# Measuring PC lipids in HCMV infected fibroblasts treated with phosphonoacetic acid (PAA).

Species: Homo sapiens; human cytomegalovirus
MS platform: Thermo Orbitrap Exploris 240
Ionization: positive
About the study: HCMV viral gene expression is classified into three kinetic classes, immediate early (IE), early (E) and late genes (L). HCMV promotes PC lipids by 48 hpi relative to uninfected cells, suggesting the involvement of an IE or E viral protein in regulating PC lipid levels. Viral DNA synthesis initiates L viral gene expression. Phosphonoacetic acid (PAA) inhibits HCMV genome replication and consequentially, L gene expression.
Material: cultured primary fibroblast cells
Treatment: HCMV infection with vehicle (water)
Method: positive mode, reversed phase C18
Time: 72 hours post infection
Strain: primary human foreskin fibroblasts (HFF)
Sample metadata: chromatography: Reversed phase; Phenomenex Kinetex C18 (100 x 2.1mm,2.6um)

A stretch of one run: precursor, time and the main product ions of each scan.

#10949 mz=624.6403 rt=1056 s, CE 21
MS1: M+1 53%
```text
88.1120 100
94.8820 24
163.0762 18
185.1858 21
217.0858 21
225.0418 19
283.6949 20
307.7039 20
309.6785 22
313.1911 20
325.9537 20
354.0934 19
423.8687 18
513.2562 51
517.5980 20
566.5687 22
569.3192 48
```

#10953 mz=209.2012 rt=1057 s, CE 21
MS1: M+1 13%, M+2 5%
```text
149.0233 4
167.0340 1
209.2010 100
```

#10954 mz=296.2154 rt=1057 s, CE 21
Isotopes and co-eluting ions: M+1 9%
```text
125.1073 20
207.1855 40
296.2154 100
```

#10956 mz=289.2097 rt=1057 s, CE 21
```text
61.9199 11
78.8693 9
88.1122 100
202.0654 19
219.7597 10
260.9521 11
```

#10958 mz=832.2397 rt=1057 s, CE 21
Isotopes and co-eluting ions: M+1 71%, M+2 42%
```text
122.1369 5
146.0151 5
221.0844 11
281.0519 8
299.0618 12
346.7589 6
355.0698 51
359.0292 6
415.9653 6
429.0901 10
832.2371 100
```

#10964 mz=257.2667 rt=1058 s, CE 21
```text
69.0112 1
194.0093 1
195.0126 3
214.8195 1
257.2668 100
```

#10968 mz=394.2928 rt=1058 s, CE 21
```text
57.9037 30
58.0363 30
71.0857 30
93.9055 27
97.1316 29
118.8677 29
149.0236 27
151.0281 47
209.1175 100
353.6974 24
394.2984 39
```

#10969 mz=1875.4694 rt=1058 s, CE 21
```text
153.3017 82
182.0407 83
256.6295 82
261.0167 92
334.6003 80
427.5681 97
433.1455 100
454.9889 78
1120.4706 99
```

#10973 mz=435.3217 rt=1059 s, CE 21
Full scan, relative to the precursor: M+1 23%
```text
203.2339 25
301.7797 25
349.3701 25
435.3253 100
```

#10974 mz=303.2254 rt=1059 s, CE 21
```text
84.0066 7
89.0587 8
102.1236 14
102.1277 100
248.8476 8
```

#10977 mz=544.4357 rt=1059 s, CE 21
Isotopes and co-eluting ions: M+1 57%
```text
66.0803 69
92.9373 58
101.1119 51
102.1278 66
123.9272 66
157.0620 57
158.9641 100
168.8249 59
227.0835 81
256.0270 64
366.2934 58
441.8233 72
463.7200 59
```

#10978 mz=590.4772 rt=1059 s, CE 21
```text
102.1277 100
104.1087 15
164.8254 19
165.1804 17
180.1310 22
310.0163 19
326.0798 17
468.2396 20
583.6310 17
```
